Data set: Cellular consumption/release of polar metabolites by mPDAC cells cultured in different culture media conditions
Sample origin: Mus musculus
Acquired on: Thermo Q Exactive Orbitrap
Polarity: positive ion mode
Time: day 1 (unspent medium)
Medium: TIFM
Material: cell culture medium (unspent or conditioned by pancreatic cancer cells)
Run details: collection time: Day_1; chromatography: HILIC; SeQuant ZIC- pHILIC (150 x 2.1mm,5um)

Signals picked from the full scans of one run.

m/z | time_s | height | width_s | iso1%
308.082 | 748 | 5.7e4 | 10 | -
376.143 | 748 | 5.3e4 | 15 | -
212.082 | 748 | 3.8e4 | 8 | -
635.143 | 749 | 3.4e5 | 13 | 27
249.156 | 749 | 1.2e5 | 15 | -
657.125 | 749 | 7.4e4 | 18 | 37
269.127 | 749 | 5.2e4 | 13 | -
275.105 | 749 | 4.4e4 | 16 | -
181.140 | 750 | 4.4e4 | 34 | -
394.354 | 750 | 3.9e4 | 70 | -
250.052 | 751 | 7.2e4 | 17 | -
137.083 | 751 | 5.9e4 | 57 | -
158.174 | 753 | 4.7e4 | 42 | -
400.888 | 754 | 7.8e4 | 35 | -
335.159 | 754 | 4.2e4 | 56 | -
272.118 | 755 | 1.7e5 | 16 | -
322.911 | 756 | 5.3e4 | 41 | -
168.947 | 756 | 4.1e4 | 32 | -
262.898 | 759 | 3.7e4 | 7 | -
164.921 | 760 | 1.4e5 | 11 | -
711.127 | 760 | 3.7e4 | 11 | -
142.939 | 762 | 1.9e5 | 13 | -
262.889 | 762 | 1.3e5 | 10 | -
257.933 | 762 | 7.0e4 | 11 | -
137.984 | 763 | 6.2e4 | 11 | -
183.966 | 765 | 1.3e5 | 14 | -
252.978 | 765 | 5.9e4 | 8 | -
198.191 | 766 | 6.0e5 | 18 | -
334.966 | 767 | 1.2e5 | 11 | -
212.106 | 767 | 1.1e5 | 42 | -
189.160 | 767 | 1.1e5 | 25 | -
212.087 | 767 | 1.0e5 | 13 | -
262.063 | 767 | 5.6e4 | 6 | -
129.019 | 767 | 4.9e4 | 10 | -
330.203 | 767 | 4.3e4 | 33 | -
212.081 | 767 | 4.1e4 | 11 | -
419.317 | 767 | 4.0e4 | 92 | -
296.099 | 767 | 4.0e4 | 8 | -
221.037 | 768 | 3.6e5 | 11 | -
230.991 | 768 | 3.0e5 | 11 | -
407.044 | 768 | 1.3e5 | 7 | -
193.035 | 768 | 9.7e4 | 12 | -
216.082 | 768 | 6.1e4 | 8 | -
356.948 | 768 | 6.1e4 | 12 | -
293.223 | 768 | 5.0e4 | 46 | -
353.998 | 768 | 4.6e4 | 11 | -
246.134 | 768 | 4.1e4 | 12 | -
238.002 | 768 | 3.9e4 | 15 | -
234.078 | 769 | 8.0e5 | 12 | 12
236.056 | 769 | 1.3e5 | 8 | -
278.013 | 769 | 7.6e4 | 24 | -
407.031 | 769 | 6.4e4 | 11 | -
638.083 | 769 | 5.1e4 | 17 | -
250.052 | 769 | 4.2e4 | 11 | -
115.087 | 771 | 7.3e5 | 5 | -
297.058 | 771 | 4.9e5 | 18 | 17
145.098 | 771 | 1.2e5 | 178 | -
315.159 | 771 | 7.8e4 | 12 | -
319.040 | 771 | 5.4e4 | 14 | -
268.105 | 771 | 5.2e4 | 87 | -
429.013 | 771 | 5.0e4 | 15 | -
275.104 | 771 | 4.9e4 | 12 | -
183.113 | 771 | 4.8e4 | 7 | -
398.958 | 771 | 3.9e4 | 11 | -
216.067 | 771 | 3.7e4 | 5 | -
121.088 | 772 | 9.2e5 | 5 | -
256.031 | 772 | 1.0e5 | 17 | -
213.095 | 772 | 6.5e4 | 36 | -
429.026 | 772 | 6.2e4 | 10 | -
283.166 | 772 | 4.3e4 | 93 | -
138.067 | 772 | 4.2e4 | 36 | -
201.113 | 772 | 4.1e4 | 54 | -
299.995 | 772 | 3.9e4 | 19 | -
212.085 | 773 | 1.2e5 | 52 | -
85.051 | 773 | 4.6e4 | 35 | -
391.961 | 773 | 4.5e4 | 8 | -
217.119 | 773 | 4.0e4 | 104 | -
208.128 | 773 | 4.0e4 | 104 | -
401.249 | 773 | 3.9e4 | 26 | -
133.081 | 774 | 2.1e5 | 7 | -
212.150 | 774 | 7.1e4 | 27 | -
147.081 | 774 | 5.5e4 | 58 | -
252.973 | 774 | 5.4e4 | 10 | -
192.160 | 774 | 4.7e4 | 19 | -
236.999 | 775 | 5.4e5 | 17 | -
133.088 | 775 | 1.6e5 | 14 | -
185.093 | 775 | 1.5e5 | 48 | -
133.086 | 775 | 1.4e5 | 19 | -
258.981 | 775 | 1.0e5 | 19 | -
278.025 | 775 | 8.1e4 | 15 | -
180.102 | 775 | 6.9e4 | 37 | -
638.070 | 775 | 6.8e4 | 8 | -
133.074 | 775 | 6.5e4 | 13 | -
136.106 | 775 | 6.4e4 | 14 | -
172.153 | 775 | 6.2e4 | 148 | -
159.577 | 775 | 6.1e4 | 14 | -
181.134 | 775 | 5.0e4 | 14 | -
213.124 | 775 | 4.8e4 | 116 | -
198.124 | 775 | 4.7e4 | 19 | -
318.301 | 775 | 4.6e4 | 38 | -
